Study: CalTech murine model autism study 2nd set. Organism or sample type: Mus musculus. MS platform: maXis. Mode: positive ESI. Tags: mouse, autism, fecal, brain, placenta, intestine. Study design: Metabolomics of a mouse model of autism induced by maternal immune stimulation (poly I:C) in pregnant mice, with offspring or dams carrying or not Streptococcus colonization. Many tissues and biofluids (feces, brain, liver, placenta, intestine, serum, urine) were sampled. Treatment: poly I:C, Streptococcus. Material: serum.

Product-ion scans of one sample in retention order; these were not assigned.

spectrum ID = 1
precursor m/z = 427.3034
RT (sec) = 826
Mass, Rel. Int.
427.3058, 1.00
425.2876, 0.21
82.9456, 0.12
226.9513, 0.11
191.9026, 0.08
381.0548, 0.07
198.8700, 0.06
386.9838, 0.06
302.9366, 0.05
370.3216, 0.05
90.9753, 0.05
158.9661, 0.05
272.9493, 0.05
320.8560, 0.05
389.1964, 0.05
260.8980, 0.04
290.9354, 0.04
344.9552, 0.04
167.0327, 0.04
191.1038, 0.04
261.1442, 0.04
379.8821, 0.04
407.3160, 0.04
301.1847, 0.04
140.9043, 0.04
288.8351, 0.04
190.9211, 0.03
298.1526, 0.03
$$$$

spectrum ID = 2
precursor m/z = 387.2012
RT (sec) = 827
Mass, Rel. Int.
387.2011, 1.00
385.2558, 0.34
80.9472, 0.11
218.9232, 0.11
341.2002, 0.09
216.9205, 0.08
82.9455, 0.06
135.0013, 0.05
217.9263, 0.05
174.0062, 0.05
385.1261, 0.05
384.9823, 0.04
90.9725, 0.04
222.9736, 0.04
228.9384, 0.04
282.8261, 0.04
362.8732, 0.04
254.9535, 0.04
321.0569, 0.04
136.0075, 0.04
154.9457, 0.04
162.9981, 0.04
161.0178, 0.04
218.0917, 0.04
294.2218, 0.04
317.9277, 0.04
233.0774, 0.04
343.2126, 0.04
$$$$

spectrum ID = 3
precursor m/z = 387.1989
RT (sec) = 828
Mass, Rel. Int.
387.1999, 1.00
385.2599, 0.49
216.9241, 0.20
90.9765, 0.11
80.9477, 0.10
82.9450, 0.07
306.8380, 0.07
87.0444, 0.06
218.9186, 0.06
124.9312, 0.06
341.2034, 0.06
270.9561, 0.06
285.1740, 0.06
190.9039, 0.05
132.9888, 0.05
268.9925, 0.05
327.2664, 0.05
329.0074, 0.05
341.1644, 0.05
134.9952, 0.04
286.9842, 0.04
245.1059, 0.04
279.0871, 0.04
304.9848, 0.04
196.8602, 0.03
217.9271, 0.03
239.0853, 0.03
255.1425, 0.03
$$$$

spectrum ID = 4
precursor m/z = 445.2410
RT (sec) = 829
Mass, Rel. Int.
445.2370, 1.00
216.9234, 0.32
443.3198, 0.16
399.2545, 0.13
80.9480, 0.11
135.0022, 0.09
206.8914, 0.08
140.0573, 0.08
226.9498, 0.08
90.9492, 0.07
250.9713, 0.06
217.9350, 0.05
236.9931, 0.05
276.8712, 0.05
360.8729, 0.05
425.3047, 0.05
331.0027, 0.05
217.0222, 0.05
258.9610, 0.05
434.3229, 0.05
270.0479, 0.05
315.0041, 0.05
385.2622, 0.05
400.2148, 0.05
276.8080, 0.04
379.1395, 0.04
443.4378, 0.04
234.9931, 0.04
$$$$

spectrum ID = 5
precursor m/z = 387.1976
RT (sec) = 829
Mass, Rel. Int.
387.2017, 1.00
385.2598, 0.46
216.9223, 0.25
90.9781, 0.20
80.9476, 0.15
218.9208, 0.09
253.8332, 0.09
295.1379, 0.07
258.9557, 0.07
283.1598, 0.07
82.9452, 0.06
341.2250, 0.06
160.0345, 0.06
255.9387, 0.06
283.0922, 0.06
218.8711, 0.05
148.9353, 0.05
212.8359, 0.04
385.3186, 0.04
148.9032, 0.04
252.8531, 0.04
322.9250, 0.04
385.1802, 0.04
135.0004, 0.04
385.1471, 0.04
200.9660, 0.04
202.8512, 0.04
351.1690, 0.03
$$$$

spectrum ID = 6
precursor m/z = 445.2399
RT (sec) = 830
Mass, Rel. Int.
445.2421, 1.00
80.9489, 0.25
216.9267, 0.17
443.2968, 0.11
399.2398, 0.10
107.9658, 0.09
329.0575, 0.06
341.1482, 0.06
176.0666, 0.06
240.8968, 0.06
400.2415, 0.05
175.9476, 0.05
118.9730, 0.05
383.2189, 0.05
208.8945, 0.04
262.9037, 0.04
243.9404, 0.04
273.9151, 0.04
307.1564, 0.04
404.2827, 0.04
322.9632, 0.04
388.9894, 0.04
82.9236, 0.04
217.0827, 0.04
242.8430, 0.04
332.8640, 0.04
384.8953, 0.04
384.3904, 0.03
$$$$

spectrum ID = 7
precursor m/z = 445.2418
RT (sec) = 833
Mass, Rel. Int.
445.2438, 1.00
443.3073, 0.18
216.9247, 0.13
399.2314, 0.12
400.2363, 0.11
149.0982, 0.11
226.9484, 0.10
219.0061, 0.08
208.8966, 0.08
205.0214, 0.07
443.2707, 0.07
175.0313, 0.07
319.2572, 0.07
322.8888, 0.06
82.9460, 0.06
196.8682, 0.06
206.8783, 0.06
80.9467, 0.06
317.2002, 0.06
402.9848, 0.05
241.9021, 0.05
242.8533, 0.05
443.2086, 0.05
190.8963, 0.05
384.9875, 0.05
90.9771, 0.05
354.2373, 0.05
380.7687, 0.05
$$$$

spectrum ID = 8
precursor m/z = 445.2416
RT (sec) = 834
Mass, Rel. Int.
445.2421, 1.00
399.2354, 0.23
206.8927, 0.16
443.3353, 0.13
218.9269, 0.13
80.9470, 0.10
443.2950, 0.10
226.9601, 0.10
216.9237, 0.07
310.1714, 0.07
352.6708, 0.06
319.1486, 0.06
329.2210, 0.06
382.9994, 0.06
87.0420, 0.06
134.0153, 0.05
279.0891, 0.05
316.8056, 0.05
443.1522, 0.05
328.1118, 0.05
341.1951, 0.05
377.0067, 0.05
190.8995, 0.05
274.8818, 0.05
161.0197, 0.04
276.8698, 0.04
342.1938, 0.04
240.0331, 0.04
$$$$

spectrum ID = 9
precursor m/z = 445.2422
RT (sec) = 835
Mass, Rel. Int.
445.2408, 1.00
216.9234, 0.33
259.1279, 0.09
82.9449, 0.08
80.9499, 0.07
399.2361, 0.07
352.8097, 0.06
353.8847, 0.06
443.3380, 0.06
191.0603, 0.05
115.9632, 0.05
208.8770, 0.05
329.1075, 0.04
182.8700, 0.04
275.1268, 0.04
374.8949, 0.04
163.0378, 0.04
374.9695, 0.04
443.0876, 0.04
404.9513, 0.04
226.9598, 0.04
242.9364, 0.04
183.0602, 0.03
443.2898, 0.03
337.1736, 0.03
364.9752, 0.03
184.9807, 0.03
206.8955, 0.03
$$$$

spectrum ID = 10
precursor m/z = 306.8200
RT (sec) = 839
Mass, Rel. Int.
305.1469, 1.00
80.9463, 0.95
90.9747, 0.50
82.9437, 0.36
219.9012, 0.30
191.8954, 0.26
172.9772, 0.20
173.0779, 0.19
199.0882, 0.19
134.9835, 0.18
269.8574, 0.18
136.9809, 0.17
247.0892, 0.16
138.9123, 0.13
$$$$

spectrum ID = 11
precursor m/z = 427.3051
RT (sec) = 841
Mass, Rel. Int.
427.3051, 1.00
90.9797, 0.11
128.9556, 0.09
135.0044, 0.09
260.9584, 0.08
184.8897, 0.08
274.9275, 0.08
259.9018, 0.07
401.2352, 0.07
385.9849, 0.06
358.1252, 0.06
190.9014, 0.06
226.9563, 0.06
259.0227, 0.06
121.0997, 0.06
191.0256, 0.06
132.9867, 0.05
227.9220, 0.05
315.1833, 0.05
247.0879, 0.05
307.2005, 0.05
232.8949, 0.05
331.2784, 0.05
342.7860, 0.05
359.8608, 0.05
425.1710, 0.05
140.9039, 0.04
290.9407, 0.04
$$$$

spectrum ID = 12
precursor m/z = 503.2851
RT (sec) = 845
Mass, Rel. Int.
503.2849, 1.00
501.3468, 0.20
457.2738, 0.18
135.0036, 0.10
202.2446, 0.08
95.0639, 0.07
243.9465, 0.07
271.9896, 0.07
218.9189, 0.06
407.1703, 0.06
317.2171, 0.06
386.8069, 0.06
447.0478, 0.06
181.1142, 0.06
243.2850, 0.06
254.9886, 0.05
256.9217, 0.05
268.9670, 0.05
364.9237, 0.05
250.8796, 0.05
396.1642, 0.05
272.9827, 0.05
218.9991, 0.05
267.1963, 0.05
330.0708, 0.05
203.0249, 0.04
336.9478, 0.04
500.2461, 0.04
$$$$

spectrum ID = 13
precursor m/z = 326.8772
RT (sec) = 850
Mass, Rel. Int.
90.9774, 1.00
158.9668, 0.52
261.8944, 0.35
135.0065, 0.32
200.8584, 0.27
279.9049, 0.27
261.9519, 0.17
283.1522, 0.16
243.8837, 0.15
155.0633, 0.15
281.8984, 0.13
324.3912, 0.13
265.2537, 0.12
116.9707, 0.12
186.2134, 0.12
304.9178, 0.12
198.9612, 0.11
235.9182, 0.11
193.0874, 0.11
268.0706, 0.11
80.9456, 0.10
140.9745, 0.10
238.8814, 0.10
246.9032, 0.10
261.2315, 0.10
190.9029, 0.10
262.8925, 0.09
260.8358, 0.09
$$$$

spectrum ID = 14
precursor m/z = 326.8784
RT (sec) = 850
Mass, Rel. Int.
158.9641, 1.00
90.9761, 0.94
80.9496, 0.53
218.7726, 0.36
235.9039, 0.30
228.8911, 0.26
243.1305, 0.24
308.2603, 0.23
115.9647, 0.21
325.3302, 0.21
243.1594, 0.20
279.9176, 0.20
128.9610, 0.20
135.0054, 0.20
264.8879, 0.20
191.0308, 0.18
117.9636, 0.17
286.9904, 0.17
192.8919, 0.17
206.1126, 0.17
244.8793, 0.17
251.9052, 0.17
266.8489, 0.17
271.0958, 0.17
284.9825, 0.17
324.9982, 0.14
175.8645, 0.14
171.1210, 0.13
$$$$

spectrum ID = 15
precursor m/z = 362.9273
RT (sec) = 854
Mass, Rel. Int.
361.1451, 1.00
226.9540, 0.70
80.9482, 0.22
243.9473, 0.22
90.9777, 0.21
188.0720, 0.17
295.2281, 0.12
134.9969, 0.11
161.0171, 0.10
196.8670, 0.10
207.0648, 0.10
206.8964, 0.10
184.8854, 0.10
323.0074, 0.10
304.1813, 0.09
236.9291, 0.09
296.9007, 0.09
361.0605, 0.08
217.0475, 0.08
243.1186, 0.08
256.8684, 0.08
292.9570, 0.07
318.9894, 0.07
158.9630, 0.06
241.0214, 0.05
$$$$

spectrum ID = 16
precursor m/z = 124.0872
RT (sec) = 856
Mass, Rel. Int.
124.0865, 1.00
105.9548, 0.01
$$$$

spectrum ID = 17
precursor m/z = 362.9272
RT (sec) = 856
Mass, Rel. Int.
226.9509, 1.00
90.9779, 0.61
361.1454, 0.40
158.9684, 0.29
135.0060, 0.15
82.9447, 0.14
361.2173, 0.12
296.8612, 0.11
146.0182, 0.11
302.1580, 0.11
80.9381, 0.10
155.0912, 0.10
226.9102, 0.10
315.9563, 0.10
268.2977, 0.10
294.9753, 0.10
258.8350, 0.09
253.0204, 0.08
360.3799, 0.08
361.2624, 0.08
294.9438, 0.08
295.0964, 0.08
175.0404, 0.07
304.2075, 0.07
136.0434, 0.06
170.9884, 0.05
$$$$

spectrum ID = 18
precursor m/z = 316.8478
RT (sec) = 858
Mass, Rel. Int.
80.9485, 1.00
90.9771, 0.35
148.9343, 0.28
82.9440, 0.26
189.9558, 0.14
196.8893, 0.13
271.1221, 0.13
294.8992, 0.12
179.0513, 0.11
290.9086, 0.11
315.1542, 0.10
150.9134, 0.10
150.9366, 0.09
209.1033, 0.09
315.0177, 0.09
276.9800, 0.09
208.9057, 0.09
180.8442, 0.08
247.0825, 0.08
271.1971, 0.08
314.9879, 0.08
221.9172, 0.07
232.0004, 0.06
198.9070, 0.06
218.1884, 0.05
$$$$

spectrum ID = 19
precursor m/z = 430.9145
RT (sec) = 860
Mass, Rel. Int.
226.9506, 1.00
429.2821, 0.76
428.3114, 0.50
158.9657, 0.28
132.9880, 0.21
90.9764, 0.20
304.9980, 0.14
333.2079, 0.14
185.8949, 0.12
339.3433, 0.12
233.1933, 0.12
281.2975, 0.11
428.2515, 0.11
282.8467, 0.10
347.1767, 0.10
199.0075, 0.10
82.9464, 0.09
387.2388, 0.09
359.2568, 0.09
296.9167, 0.09
190.9002, 0.08
196.8709, 0.07
202.9657, 0.07
293.1368, 0.07
338.3494, 0.07
361.8547, 0.07
80.9495, 0.07
294.9353, 0.07
$$$$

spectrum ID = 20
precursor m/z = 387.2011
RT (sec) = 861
Mass, Rel. Int.
385.2541, 1.00
216.9257, 0.27
80.9486, 0.19
385.2933, 0.19
218.9158, 0.13
385.2071, 0.11
252.0271, 0.11
219.9342, 0.10
86.1042, 0.09
149.0010, 0.08
80.0259, 0.08
82.9449, 0.07
286.9042, 0.07
130.1740, 0.07
238.8415, 0.07
209.1091, 0.06
296.1877, 0.06
136.0075, 0.06
305.0629, 0.06
184.9825, 0.06
220.2070, 0.06
160.0384, 0.05
162.9952, 0.05
342.8752, 0.05
190.9738, 0.05
192.0956, 0.04
$$$$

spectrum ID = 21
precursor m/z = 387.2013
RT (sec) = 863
Mass, Rel. Int.
387.1985, 1.00
385.2543, 0.31
80.9482, 0.24
385.2951, 0.10
82.9441, 0.09
216.9238, 0.08
90.9766, 0.08
135.0027, 0.08
385.2139, 0.08
318.9134, 0.06
384.2898, 0.06
283.1427, 0.05
184.8645, 0.05
385.1902, 0.05
251.0918, 0.04
301.1185, 0.04
257.0322, 0.04
198.9162, 0.04
339.3491, 0.04
148.9359, 0.04
218.9072, 0.04
258.9328, 0.04
189.0133, 0.03
249.1826, 0.03
266.8499, 0.03
342.1249, 0.03
184.8953, 0.03
245.0730, 0.03
$$$$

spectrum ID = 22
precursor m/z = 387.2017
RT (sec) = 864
Mass, Rel. Int.
387.2026, 1.00
385.2594, 0.52
385.2870, 0.25
216.9195, 0.21
80.9484, 0.19
218.9196, 0.19
283.1494, 0.08
158.9650, 0.07
245.0854, 0.07
385.2112, 0.07
342.2180, 0.07
286.2259, 0.06
274.1278, 0.06
319.0475, 0.06
270.9712, 0.05
295.1848, 0.05
342.2029, 0.05
242.8534, 0.05
261.9515, 0.05
341.1958, 0.05
208.8910, 0.05
239.0234, 0.05
283.1068, 0.04
385.1222, 0.04
287.3123, 0.04
329.1382, 0.04
340.0413, 0.04
368.1077, 0.04
$$$$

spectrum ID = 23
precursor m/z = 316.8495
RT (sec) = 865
Mass, Rel. Int.
80.9468, 1.00
135.0020, 0.29
82.9440, 0.27
148.9359, 0.23
150.9344, 0.13
147.0048, 0.11
203.0691, 0.11
264.8472, 0.11
190.9009, 0.10
213.1097, 0.10
243.0640, 0.09
191.9017, 0.08
202.9918, 0.08
219.1757, 0.08
300.1725, 0.08
315.0179, 0.08
177.1628, 0.07
247.0003, 0.07
248.8624, 0.06
$$$$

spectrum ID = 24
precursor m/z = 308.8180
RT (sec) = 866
Mass, Rel. Int.
138.9066, 1.00
140.9008, 0.51
80.9480, 0.50
307.1123, 0.32
268.3078, 0.31
269.8708, 0.29
90.9656, 0.28
256.9723, 0.22
151.1478, 0.20
170.9823, 0.19
242.8501, 0.19
249.2554, 0.17
82.9443, 0.17
243.0599, 0.16
249.1413, 0.16
171.2020, 0.15
90.9804, 0.14
243.0011, 0.14
151.1159, 0.13
209.1441, 0.12
307.3041, 0.11
170.1816, 0.10
$$$$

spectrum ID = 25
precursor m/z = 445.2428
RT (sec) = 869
Mass, Rel. Int.
445.2397, 1.00
399.2404, 0.14
90.9760, 0.13
443.3319, 0.10
216.9113, 0.08
184.8846, 0.08
80.9474, 0.08
163.0023, 0.08
128.9578, 0.07
379.0121, 0.05
260.9520, 0.05
276.0916, 0.05
352.1563, 0.05
304.9768, 0.04
276.9191, 0.04
82.9320, 0.04
322.8214, 0.04
362.1180, 0.04
264.8976, 0.04
332.8151, 0.04
443.3013, 0.04
278.9158, 0.04
341.1951, 0.04
347.1247, 0.04
354.7510, 0.04
107.9493, 0.03
203.9872, 0.03
310.8679, 0.03
$$$$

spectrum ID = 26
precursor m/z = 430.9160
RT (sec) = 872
Mass, Rel. Int.
226.9521, 1.00
429.2813, 0.60
90.9780, 0.45
158.9650, 0.42
80.9498, 0.14
428.2978, 0.12
294.9339, 0.11
361.0031, 0.10
388.8209, 0.09
251.0014, 0.09
205.9922, 0.08
106.9683, 0.08
361.8022, 0.08
160.9693, 0.07
222.9730, 0.07
140.9965, 0.06
187.9458, 0.06
264.8469, 0.06
200.9553, 0.06
234.8978, 0.06
277.9089, 0.06
362.9269, 0.06
387.9525, 0.06
392.9911, 0.06
138.9077, 0.05
239.8867, 0.05
363.9969, 0.05
221.1380, 0.05
$$$$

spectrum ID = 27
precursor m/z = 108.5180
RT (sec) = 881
Mass, Rel. Int.
98.0133, 1.00
96.0111, 0.57
97.0119, 0.48
87.0048, 0.34
106.0148, 0.32
107.0111, 0.26
101.0110, 0.22
83.9784, 0.19
87.9901, 0.17
86.0065, 0.16
88.0040, 0.14
83.0601, 0.10
79.9369, 0.09
86.0571, 0.07
$$$$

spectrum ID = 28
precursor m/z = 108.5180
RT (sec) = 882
Mass, Rel. Int.
98.0136, 1.00
87.0041, 0.64
96.0106, 0.39
106.0158, 0.22
97.0118, 0.17
86.0080, 0.14
88.0017, 0.13
105.0144, 0.11
100.0157, 0.09
104.0199, 0.08
98.9458, 0.07
95.9942, 0.06
105.9527, 0.06
94.0135, 0.05
99.9400, 0.04
$$$$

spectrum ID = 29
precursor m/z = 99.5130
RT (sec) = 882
Mass, Rel. Int.
97.0098, 1.00
88.0050, 0.29
98.0075, 0.26
89.0039, 0.10
96.0093, 0.06
87.0055, 0.06
78.9968, 0.05
$$$$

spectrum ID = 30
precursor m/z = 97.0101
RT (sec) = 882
Mass, Rel. Int.
87.0048, 1.00
97.0114, 0.90
77.9951, 0.28
94.0164, 0.26
88.9531, 0.23
$$$$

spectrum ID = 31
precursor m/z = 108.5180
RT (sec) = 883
Mass, Rel. Int.
87.0037, 1.00
96.0100, 0.62
98.0144, 0.41
97.0091, 0.30
78.0006, 0.11
106.0138, 0.09
95.0092, 0.08
86.0166, 0.05
105.0151, 0.05
99.0152, 0.05
92.9471, 0.04
$$$$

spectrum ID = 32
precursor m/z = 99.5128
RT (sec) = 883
Mass, Rel. Int.
97.0101, 1.00
87.0044, 0.38
88.0053, 0.31
96.0083, 0.19
98.0098, 0.13
92.9496, 0.08
88.0251, 0.04
74.9382, 0.04
$$$$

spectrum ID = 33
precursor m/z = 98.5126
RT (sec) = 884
Mass, Rel. Int.
96.0103, 1.00
87.0047, 0.85
97.0092, 0.67
95.0110, 0.20
88.0042, 0.17
86.0075, 0.08
79.0178, 0.07
78.0020, 0.07
91.9993, 0.07
95.8870, 0.05
$$$$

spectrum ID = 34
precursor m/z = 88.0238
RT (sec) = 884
Mass, Rel. Int.
77.9997, 1.00
86.0024, 0.54
75.8826, 0.50
$$$$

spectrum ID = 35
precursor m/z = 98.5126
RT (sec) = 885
Mass, Rel. Int.
96.0099, 1.00
87.0049, 0.65
97.0093, 0.20
90.9474, 0.11
95.0101, 0.10
88.0244, 0.09
89.1114, 0.05
89.9408, 0.05
82.9966, 0.04
$$$$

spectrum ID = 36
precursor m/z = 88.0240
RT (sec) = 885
Mass, Rel. Int.
86.0083, 1.00
77.0012, 0.67
$$$$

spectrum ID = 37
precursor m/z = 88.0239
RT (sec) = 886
Mass, Rel. Int.
86.0067, 1.00
78.0007, 0.32
85.0096, 0.31
$$$$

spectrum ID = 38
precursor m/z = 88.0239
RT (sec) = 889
Mass, Rel. Int.
77.9988, 1.00
86.0069, 0.80
78.0314, 0.50
78.0537, 0.43
$$$$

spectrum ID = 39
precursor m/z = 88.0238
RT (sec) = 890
Mass, Rel. Int.
86.0070, 1.00
86.0267, 0.35
82.9956, 0.33
74.9385, 0.28
77.9965, 0.25
$$$$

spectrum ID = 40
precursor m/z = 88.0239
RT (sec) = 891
Mass, Rel. Int.
86.0066, 1.00
77.9995, 0.67
88.0231, 0.27
$$$$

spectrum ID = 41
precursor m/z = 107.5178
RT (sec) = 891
Mass, Rel. Int.
95.0102, 1.00
87.0069, 0.54
86.0046, 0.25
77.0000, 0.21
93.0211, 0.21
99.0170, 0.19
104.0171, 0.17
90.9051, 0.11
$$$$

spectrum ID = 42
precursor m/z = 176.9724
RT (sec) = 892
Mass, Rel. Int.
176.9759, 1.00
162.9759, 0.49
153.9653, 0.47
158.9632, 0.46
114.9708, 0.42
128.9506, 0.31
135.9454, 0.29
146.9646, 0.16
161.9747, 0.14
113.9621, 0.14
152.9764, 0.14
160.9690, 0.14
158.0352, 0.13
157.9886, 0.12
143.1788, 0.12
115.9801, 0.11
127.9758, 0.10
154.1742, 0.10
84.9617, 0.10
165.9943, 0.10
158.0023, 0.09
131.0005, 0.09
152.9379, 0.09
172.9386, 0.09
111.9834, 0.08
129.9540, 0.08
145.9922, 0.08
171.9498, 0.08
$$$$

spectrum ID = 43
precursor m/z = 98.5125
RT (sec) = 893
Mass, Rel. Int.
87.0048, 1.00
96.0096, 0.69
86.0068, 0.09
90.9477, 0.05
77.9999, 0.05
82.9976, 0.04
$$$$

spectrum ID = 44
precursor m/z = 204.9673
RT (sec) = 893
Mass, Rel. Int.
204.9670, 1.00
181.9493, 0.52
186.9584, 0.44
163.9375, 0.40
145.9306, 0.26
135.9471, 0.15
194.9815, 0.14
113.9603, 0.14
163.0028, 0.11
189.0991, 0.11
128.9501, 0.11
140.9574, 0.11
141.9530, 0.10
142.0182, 0.10
203.1034, 0.10
157.9905, 0.10
124.9672, 0.09
198.9932, 0.09
167.8803, 0.09
153.9869, 0.09
161.0697, 0.09
176.9742, 0.09
193.9879, 0.09
195.0176, 0.09
195.0341, 0.09
195.9457, 0.09
118.9701, 0.08
152.9791, 0.08
$$$$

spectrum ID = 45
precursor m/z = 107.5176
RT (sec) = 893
Mass, Rel. Int.
86.0073, 1.00
96.0101, 0.58
95.0125, 0.45
89.9503, 0.20
87.0036, 0.18
78.9312, 0.12
99.9489, 0.08
100.0055, 0.07
$$$$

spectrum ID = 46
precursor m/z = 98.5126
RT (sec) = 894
Mass, Rel. Int.
96.0100, 1.00
87.0046, 0.72
97.0088, 0.05
86.0054, 0.05
95.0143, 0.05
$$$$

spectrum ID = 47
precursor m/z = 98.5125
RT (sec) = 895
Mass, Rel. Int.
87.0049, 1.00
96.0098, 0.80
97.0098, 0.07
90.9475, 0.05
86.0080, 0.04
$$$$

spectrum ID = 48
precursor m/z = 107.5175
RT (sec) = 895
Mass, Rel. Int.
86.0072, 1.00
95.0115, 0.69
87.0036, 0.64
96.0107, 0.55
105.9985, 0.31
104.0190, 0.24
97.0713, 0.23
105.0134, 0.23
100.0112, 0.22
75.0102, 0.21
93.0192, 0.21
95.0579, 0.09
97.9538, 0.09
$$$$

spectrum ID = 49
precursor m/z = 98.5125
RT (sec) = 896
Mass, Rel. Int.
87.0046, 1.00
96.0095, 0.94
95.0122, 0.10
90.9483, 0.06
86.0075, 0.04
$$$$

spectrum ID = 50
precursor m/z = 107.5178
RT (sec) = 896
Mass, Rel. Int.
86.0081, 1.00
98.0127, 0.67
96.0099, 0.61
95.0113, 0.57
87.0030, 0.50
86.0779, 0.16
94.9472, 0.16
$$$$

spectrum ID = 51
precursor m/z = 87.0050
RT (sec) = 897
Mass, Rel. Int.
87.0049, 1.00
78.0019, 0.12
84.9610, 0.09
83.9595, 0.04
$$$$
